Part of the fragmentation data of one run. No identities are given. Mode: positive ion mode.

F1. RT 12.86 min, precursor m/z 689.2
# Major (>40%)
89.1 133.2 689.2
# Moderate (10-40%)
87.1 130.2 177.3 503.8 504.8 672.2 673.2
# Minor (<10%)
85.2 90.2 117.2 173.5 173.5 221.4 257.5 301.6

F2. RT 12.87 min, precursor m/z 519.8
# Major (>40%)
95.2 107.2 109.2 121.2 133.2 135.3 173.5 173.5 275.5 277.5 405.6 455.7 473.7 473.8 487.8 487.8
# Moderate (10-40%)
265.3 481.7

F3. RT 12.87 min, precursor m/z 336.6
# Major (>40%)
89.1 151.2
# Moderate (10-40%)
117.2 133.2 221.4 305.5
# Minor (<10%)
59.1 71.2 81.2 85.2 95.2 107.2 130.2 152.3 179.3 277.5

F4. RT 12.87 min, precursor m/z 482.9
# Major (>40%)
89.1 133.2 283.5
# Moderate (10-40%)
177.3 284.5 465.8
# Minor (<10%)
71.2 85.2 90.2 109.2 130.2 134.2 173.5 195.3 239.4 466.8 482.8 482.9

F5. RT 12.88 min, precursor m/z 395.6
# Major (>40%)
89.1 95.2 195.3 196.3 378.7 395.6 395.7
# Moderate (10-40%)
69.1 71.2 81.2 83.2 97.2 109.2 133.2 173.5 245.5 263.5 363.6

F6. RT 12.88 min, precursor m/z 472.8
# Major (>40%)
251.4 283.5 393.7 425.7
# Moderate (10-40%)
81.2 95.2 107.2 109.2 113.2 121.2 125.2 133.2 135.3 155.3 251.4 269.4 277.5 439.8

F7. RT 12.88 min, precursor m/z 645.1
# Major (>40%)
89.1 133.2 628.1 645.1
# Moderate (10-40%)
85.2 177.3 257.5 301.6 459.7 629.1
# Minor (<10%)
87.1 90.2 117.2 130.2 134.2 173.5 221.4 460.7

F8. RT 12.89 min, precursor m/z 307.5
# Major (>40%)
275.5
# Moderate (10-40%)
67.1 81.2 95.2 97.2 105.2 107.2 107.2 109.2 119.2 125.2 147.3 149.2 203.3 257.4 307.5

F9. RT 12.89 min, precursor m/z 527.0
# Major (>40%)
89.1 133.2 327.5
# Moderate (10-40%)
177.3 328.5 509.9 510.9 527.0
# Minor (<10%)
71.2 85.2 87.1 130.2 134.2 221.4 239.4 283.5 477.8 526.8

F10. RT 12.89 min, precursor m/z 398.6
# Major (>40%)
398.6
# Moderate (10-40%)
95.2 109.2 149.2 354.6 380.6
# Minor (<10%)
81.2 107.2 121.2 173.5 208.3 242.3 256.4 294.5 297.5 355.6 362.6 381.6

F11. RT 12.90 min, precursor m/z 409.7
# Major (>40%)
409.7
# Moderate (10-40%)
279.5
# Minor (<10%)
81.2 89.1 95.2 109.2 121.2 123.2 133.2 169.3 173.5 195.3 196.3 209.4 239.4 311.6 377.6 409.7

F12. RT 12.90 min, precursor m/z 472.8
# Major (>40%)
81.2 95.2 107.2 109.2 121.2 125.2 251.4 275.5 283.5 307.5 315.5 391.7 405.7 423.7 455.8 472.7
# Moderate (10-40%)
123.2 135.3

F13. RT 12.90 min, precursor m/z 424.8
# Major (>40%)
89.1 133.2 239.4
# Minor (<10%)
130.2 134.2 151.2 177.3 195.3 240.4 407.7

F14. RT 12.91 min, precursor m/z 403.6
# Major (>40%)
69.1 81.2 83.2 95.2 97.2 125.2 135.3 189.3 203.3 217.4 231.4 235.4 245.4 373.6
# Moderate (10-40%)
109.2 119.1 271.5 387.7

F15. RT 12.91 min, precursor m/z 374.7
# Major (>40%)
293.5 311.5 325.6
# Moderate (10-40%)
81.2 95.2 109.2 121.2 123.2 173.5 237.5 247.5 265.5 275.5 297.5 312.5 374.6 374.7
# Minor (<10%)
97.1

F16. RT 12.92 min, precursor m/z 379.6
# Major (>40%)
89.1 195.3
# Moderate (10-40%)
133.2 379.6
# Minor (<10%)
71.2 107.2 130.2 151.2 173.5 177.3 348.6 363.7 379.7

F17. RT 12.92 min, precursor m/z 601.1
# Major (>40%)
89.1 133.2 601.1
# Moderate (10-40%)
85.2 130.2 173.5 177.3 415.7 584.0 585.0
# Minor (<10%)
87.1 90.2 117.2 134.2 221.4 257.5 301.6 416.7

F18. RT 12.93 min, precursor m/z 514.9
# Major (>40%)
89.1 95.2 109.2 133.2 277.5 291.5 309.5 328.5 329.5 497.9 514.8
# Moderate (10-40%)
107.2 121.2 173.5 173.5 203.3 293.5 307.5

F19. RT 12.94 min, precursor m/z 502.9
# Major (>40%)
502.8
# Moderate (10-40%)
73.1 81.2 95.2 97.2 109.2 123.2 133.2 135.3 144.2 173.5 173.5 176.2 203.3 277.5 470.7 502.8
# Minor (<10%)
309.5

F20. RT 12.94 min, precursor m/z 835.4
# Major (>40%)
173.5 313.6 337.6 576.1
# Moderate (10-40%)
89.1 133.2 173.5 539.8 563.8 637.0
# Minor (<10%)
95.2 133.2 135.3 177.3 237.1 304.3 570.5 623.2

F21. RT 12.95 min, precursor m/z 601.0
# Major (>40%)
89.1 133.2 415.7
# Moderate (10-40%)
177.3 416.7 584.0 585.0 601.1
# Minor (<10%)
85.2 87.1 117.2 130.2 134.2 173.5 221.4 257.5 371.6 601.0

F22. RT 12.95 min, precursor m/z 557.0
# Major (>40%)
89.1 133.2 540.0
# Moderate (10-40%)
85.2 130.2 173.5 177.3 257.5 371.6 541.0 557.0
# Minor (<10%)
87.1 90.2 117.2 221.4 301.6 327.5 372.6

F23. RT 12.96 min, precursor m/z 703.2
# Major (>40%)
89.1 133.2 503.8 703.2
# Moderate (10-40%)
177.3 504.8
# Minor (<10%)
87.1 90.2 117.2 130.2 131.2 134.2 173.5 173.5 221.4 283.5 309.5 686.2

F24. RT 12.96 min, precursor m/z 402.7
# Major (>40%)
95.2 109.2 307.6 353.6
# Moderate (10-40%)
81.2 83.2 97.2 123.2 217.4 235.4 293.5 303.5 308.6 321.6 325.6 335.6 385.7 402.7

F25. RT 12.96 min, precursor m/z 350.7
# Major (>40%)
71.2 89.1 151.2 333.6
# Moderate (10-40%)
85.2 133.2 173.5 291.5 319.5
# Minor (<10%)
87.1 107.2 130.2 152.3 235.4 334.6 350.6

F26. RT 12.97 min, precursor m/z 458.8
# Major (>40%)
109.2 173.5 176.2 359.6 377.6 391.7 409.7
# Moderate (10-40%)
81.2 95.2 121.2 135.3 144.2 158.2 249.4 331.6 392.7 458.7 458.8

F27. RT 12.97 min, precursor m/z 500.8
# Major (>40%)
500.8
# Moderate (10-40%)
81.2 95.2 107.2 109.2 121.2 123.2 135.3 137.2 277.5 291.5 296.4 309.5 500.8
# Minor (<10%)
89.1 123.2 125.2 500.8

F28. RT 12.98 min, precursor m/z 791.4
# Major (>40%)
89.1 133.2 591.9 791.4
# Moderate (10-40%)
177.3 592.9
# Minor (<10%)
87.1 130.2 131.2 134.2 173.5 175.3 178.3 221.4 239.4 283.5 397.6 441.7

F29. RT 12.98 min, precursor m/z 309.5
# Major (>40%)
59.1 179.3 277.5
# Moderate (10-40%)
67.1 71.2 81.2 93.2 95.2 99.2 107.2 109.2 121.2 135.3 151.3 165.3 309.5

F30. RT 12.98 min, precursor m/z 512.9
# Major (>40%)
89.1 133.2 327.5 495.9
# Moderate (10-40%)
71.2 85.2 130.2 177.3 328.5 496.9 512.9
# Minor (<10%)
134.2 173.5 257.5 283.5 301.6 512.8 513.0

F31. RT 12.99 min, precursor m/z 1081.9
# Major (>40%)
173.5
# Moderate (10-40%)
173.5
# Minor (<10%)
113.0 117.2 169.7 171.3 198.5 233.1 284.2 290.7 306.9 331.8 371.1 496.3 932.7 990.1 1021.3 1049.2

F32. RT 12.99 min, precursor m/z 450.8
# Major (>40%)
89.1 133.2 215.3
# Moderate (10-40%)
71.2 85.2 95.2 150.2 177.3 239.4 243.4 283.5 289.5 450.7 450.8
# Minor (<10%)
69.1 83.2 97.2 109.2

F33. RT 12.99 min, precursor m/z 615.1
# Major (>40%)
89.1 133.2 415.7 615.1
# Moderate (10-40%)
174.2 177.3 188.3 416.7
# Minor (<10%)
87.1 90.2 102.2 130.2 134.2 221.4 335.5 371.6 454.8 598.1

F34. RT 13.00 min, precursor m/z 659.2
# Major (>40%)
89.1 133.2 459.7 659.2
# Moderate (10-40%)
177.3 460.7
# Minor (<10%)
87.1 90.2 130.2 131.2 134.2 173.5 221.4 265.4 283.5 371.6 415.7 642.1

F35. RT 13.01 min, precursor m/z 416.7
# Major (>40%)
173.5 201.3 277.5 309.5 341.6 377.6 387.7
# Moderate (10-40%)
95.2 111.2 129.2 149.2 183.3 189.3 203.3 249.5 319.5 378.6 401.6

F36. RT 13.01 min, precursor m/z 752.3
# Major (>40%)
752.3
# Moderate (10-40%)
173.5
# Minor (<10%)
93.2 130.7 130.9 155.3 162.9 173.6 180.7 235.4 256.1 261.7 267.8 272.9 294.9 381.0 405.6 752.1

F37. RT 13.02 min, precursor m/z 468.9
# Major (>40%)
89.1 133.2 283.5 451.8
# Moderate (10-40%)
71.2 85.2 130.2 177.3 257.5 452.8
# Minor (<10%)
73.1 90.2 173.5 195.3 239.4 284.5 301.6 468.9

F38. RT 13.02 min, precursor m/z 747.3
# Major (>40%)
89.1 133.2 548.9
# Moderate (10-40%)
87.1 90.2 134.2 173.5 177.3 547.9 549.9
# Minor (<10%)
90.1 109.2 131.2 173.5 175.3 178.3 221.4 222.4

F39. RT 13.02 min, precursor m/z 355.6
# Major (>40%)
305.5 355.6
# Moderate (10-40%)
306.6
# Minor (<10%)
69.1 81.2 83.2 95.2 109.2 113.2 121.2 123.2 135.3 149.3 277.5 287.5 323.6 337.6 355.8

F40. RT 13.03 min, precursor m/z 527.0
# Major (>40%)
89.1 133.2 327.5
# Moderate (10-40%)
177.3 328.5 527.0
# Minor (<10%)
87.1 90.2 130.2 134.2 173.5 195.3 221.4 239.4 283.5 509.9 510.9 526.9

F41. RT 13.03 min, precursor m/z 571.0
# Major (>40%)
89.1 133.2 371.6
# Moderate (10-40%)
177.3 372.6 571.0
# Minor (<10%)
85.2 87.1 90.2 134.2 173.5 221.4 265.4 283.5 327.5 554.0 555.0 570.9

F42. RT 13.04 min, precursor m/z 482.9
# Major (>40%)
89.1 133.2 283.5
# Moderate (10-40%)
177.3 284.5
# Minor (<10%)
90.2 130.2 134.2 195.3 239.4 465.8 466.8 482.9

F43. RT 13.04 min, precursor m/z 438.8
# Major (>40%)
89.1 133.2 239.4
# Minor (<10%)
71.2 130.2 151.2 177.3 195.3 240.4 407.7 421.8 438.8 438.9

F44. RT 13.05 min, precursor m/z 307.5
# Major (>40%)
81.2 95.2 275.5 307.5
# Moderate (10-40%)
67.1 69.1 83.2 93.2 97.2 107.2 109.2 121.2 123.2 135.3 137.2 307.6

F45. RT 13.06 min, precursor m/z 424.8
# Major (>40%)
89.1 133.2 239.4 407.7
# Moderate (10-40%)
71.2 85.2 130.2 177.3 408.7
# Minor (<10%)
73.1 90.2 97.2 111.2 151.2 195.3 240.4 257.5 301.6

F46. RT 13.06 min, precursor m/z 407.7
# Major (>40%)
89.1 133.2 407.7
# Moderate (10-40%)
71.2 85.2 149.2 177.3 195.3 215.3 216.3 239.4 363.7 407.7
# Minor (<10%)
69.1 97.2 130.2 151.2 257.5

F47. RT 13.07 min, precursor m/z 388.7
# Major (>40%)
289.5 307.5 325.6 339.6
# Moderate (10-40%)
81.2 95.2 109.2 135.3 173.5 215.3 279.5 308.5 326.6 340.6 347.6 388.6 388.7

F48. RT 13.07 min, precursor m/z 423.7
# Major (>40%)
89.1 133.2 239.4 407.7
# Moderate (10-40%)
71.2 85.2 177.3
# Minor (<10%)
73.1 97.2 111.2 130.2 151.2 173.5 195.3 257.5 301.6 423.7

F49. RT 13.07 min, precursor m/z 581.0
# Major (>40%)
564.9 565.9
# Moderate (10-40%)
95.2 107.2 109.2 146.9 157.3 161.3 173.5 181.3 205.3 277.5 533.8 536.9 537.9 547.9 549.9 550.9

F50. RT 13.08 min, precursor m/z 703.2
# Major (>40%)
89.1 133.2 503.8 703.2
# Moderate (10-40%)
130.2 177.3 504.8
# Minor (<10%)
87.1 90.2 131.2 134.2 173.5 175.3 221.4 283.5 309.5 415.7 459.7

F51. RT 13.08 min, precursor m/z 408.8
# Major (>40%)
89.1 195.3 408.7
# Moderate (10-40%)
133.2 363.7 408.8
# Minor (<10%)
71.2 85.2 90.2 109.2 121.2 134.2 151.2 173.5 177.3 196.3 197.4 364.7

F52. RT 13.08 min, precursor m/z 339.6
# Major (>40%)
69.1 81.2 275.5 307.5
# Moderate (10-40%)
67.1 93.2 95.2 97.2 101.2 105.2 137.2 177.3 191.3 257.4 308.5 339.6

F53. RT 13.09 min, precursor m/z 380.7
# Major (>40%)
89.1 133.2 195.3 363.7
# Moderate (10-40%)
71.2 85.2 130.2 177.3 364.7
# Minor (<10%)
73.1 90.2 97.2 107.2 134.2 151.2 196.3 257.5

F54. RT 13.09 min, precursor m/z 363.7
# Major (>40%)
89.1
# Moderate (10-40%)
71.2 85.2 133.2 195.3 363.7
# Minor (<10%)
69.1 73.1 97.2 107.2 111.2 130.2 151.2 173.5 177.3 196.3 257.5

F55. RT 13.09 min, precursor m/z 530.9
# Major (>40%)
117.2 530.9
# Moderate (10-40%)
71.2 89.1 95.2 109.2 125.2 135.2 155.3 165.3 230.3 247.5 277.5 291.5 309.5 387.6 530.8 530.8

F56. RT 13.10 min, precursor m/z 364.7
# Major (>40%)
89.1
# Moderate (10-40%)
71.2 85.2 90.2 130.2 133.2 134.2 151.2 185.3 195.3 196.3 364.7
# Minor (<10%)
72.2 107.2 173.5 333.6 364.6 364.7

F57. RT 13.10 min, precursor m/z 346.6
# Major (>40%)
300.6 328.6 346.6
# Moderate (10-40%)
173.5 301.6 329.6
# Minor (<10%)
89.1 95.2 121.2 137.2 173.5 185.3 287.5 310.6 346.5 346.6 346.7 346.7

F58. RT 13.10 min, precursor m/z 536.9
# Major (>40%)
282.6
# Moderate (10-40%)
281.6 299.6 536.9 536.9
# Minor (<10%)
81.2 95.2 107.2 121.2 123.2 133.2 146.8 227.1 487.8 487.8 495.8 501.8 537.1

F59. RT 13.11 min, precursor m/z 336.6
# Major (>40%)
89.1 151.2 319.6
# Moderate (10-40%)
71.2 85.2 130.2 133.2
# Minor (<10%)
90.2 107.2 111.2 152.3 173.5 173.5 257.5 320.6

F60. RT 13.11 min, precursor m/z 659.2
# Major (>40%)
89.1 133.2 459.7 659.2
# Moderate (10-40%)
177.3 460.7
# Minor (<10%)
87.1 90.2 130.2 131.2 134.2 173.5 175.3 221.4 265.4 309.5 371.6 415.7

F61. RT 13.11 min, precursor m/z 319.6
# Major (>40%)
89.1 151.2
# Moderate (10-40%)
71.2 85.2 133.2
# Minor (<10%)
73.1 90.2 97.2 107.2 130.2 173.5 279.4 319.6

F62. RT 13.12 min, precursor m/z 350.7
# Major (>40%)
89.1 151.2
# Moderate (10-40%)
71.2 85.2 133.2 333.6 350.6
# Minor (<10%)
69.1 99.9 130.2 152.3 173.5 262.4 300.9 318.5 319.5 319.6 350.5

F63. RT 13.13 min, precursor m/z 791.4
# Major (>40%)
89.1 133.2 591.9 791.4
# Moderate (10-40%)
87.1 130.2 134.2 173.5 177.3 592.9
# Minor (<10%)
131.2 175.3 221.4 265.4 283.5 327.5 371.6 775.3

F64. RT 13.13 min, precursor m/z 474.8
# Major (>40%)
81.2 109.2 173.5 277.5 291.5 309.5 323.6 375.7 474.8
# Moderate (10-40%)
71.2 95.2 99.2 107.2 121.2 147.3 151.3 167.2 425.7

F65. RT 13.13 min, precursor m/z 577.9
# Major (>40%)
577.9
# Moderate (10-40%)
577.9 578.0
# Minor (<10%)
83.2 109.2 135.3 146.8 146.9 149.2 173.5 209.3 219.4 277.5 278.3 310.3 497.8 511.8 529.8

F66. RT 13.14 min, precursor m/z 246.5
# Major (>40%)
246.5
# Moderate (10-40%)
246.4 246.5
# Minor (<10%)
57.1 70.1 88.2 88.4 102.2 106.2 129.7 146.8 146.8 146.9 173.5 193.3 228.5 246.4 246.4

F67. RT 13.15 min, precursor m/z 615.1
# Major (>40%)
89.1 133.2 415.7
# Moderate (10-40%)
130.2 177.3 416.7 615.1
# Minor (<10%)
87.1 90.2 131.2 134.2 173.5 178.3 221.4 283.5 327.5 371.6 598.0

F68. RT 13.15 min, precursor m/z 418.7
# Major (>40%)
135.3 139.2 203.3 217.4 231.4 245.4 387.7
# Moderate (10-40%)
97.2 121.2 125.2 149.3 153.3 201.3 277.5 309.5 341.6 377.6 388.7

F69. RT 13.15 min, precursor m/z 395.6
# Major (>40%)
89.1 195.3 196.3 378.7 395.6 395.7
# Moderate (10-40%)
69.1 81.2 83.2 95.2 97.2 109.2 133.2 173.5 245.5 263.5 327.6 363.6

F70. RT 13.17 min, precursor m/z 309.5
# Major (>40%)
277.5
# Moderate (10-40%)
67.1 69.1 79.1 81.1 81.2 93.2 95.1 107.2 125.2 133.2 147.3 151.3 161.3 203.3
# Minor (<10%)
95.2 105.2

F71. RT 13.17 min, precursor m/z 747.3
# Major (>40%)
89.1 133.2 547.9 747.3
# Moderate (10-40%)
87.1 177.3 548.9
# Minor (<10%)
90.2 130.2 131.2 134.2 173.5 175.3 221.4 283.5 309.5 503.8 730.3

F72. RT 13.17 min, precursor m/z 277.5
# Major (>40%)
277.5
# Moderate (10-40%)
67.1 69.1 79.1 81.1 81.2 93.2 95.1 95.2 105.2 107.2 133.2 135.3 147.3 149.3 151.3 161.3
# Minor (<10%)
146.9

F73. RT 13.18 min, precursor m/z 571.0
# Major (>40%)
89.1 133.2 371.6
# Moderate (10-40%)
177.3 372.6 571.0
# Minor (<10%)
87.1 90.2 130.2 134.2 173.5 178.3 221.4 239.4 283.5 327.5 554.0

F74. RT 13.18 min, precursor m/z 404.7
# Major (>40%)
109.2 113.2 115.2 127.2 145.2 149.2 323.5 355.6
# Moderate (10-40%)
71.2 81.2 173.5 213.4 217.4 289.5 324.5 363.6 404.7 404.7

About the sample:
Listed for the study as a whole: Synechococcus, environmental samples
Mass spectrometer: Orbitrap ID-X
Study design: Interlaboratory comparison of LC-MS analysis of marine dissolved organic matter and algal extracts. Samples include algal extracts (A), a mixture (M), and dilutions/mixtures thereof, with blanks and QC mixes measured in triplicate in positive mode.
Sample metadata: extract: PPL solid-phase extraction; method: Orbitrap ID-X, positive mode, MS2
Title: DOM Interlab-LCMS 2021 - lab13
Tags: DOM, Interlab study
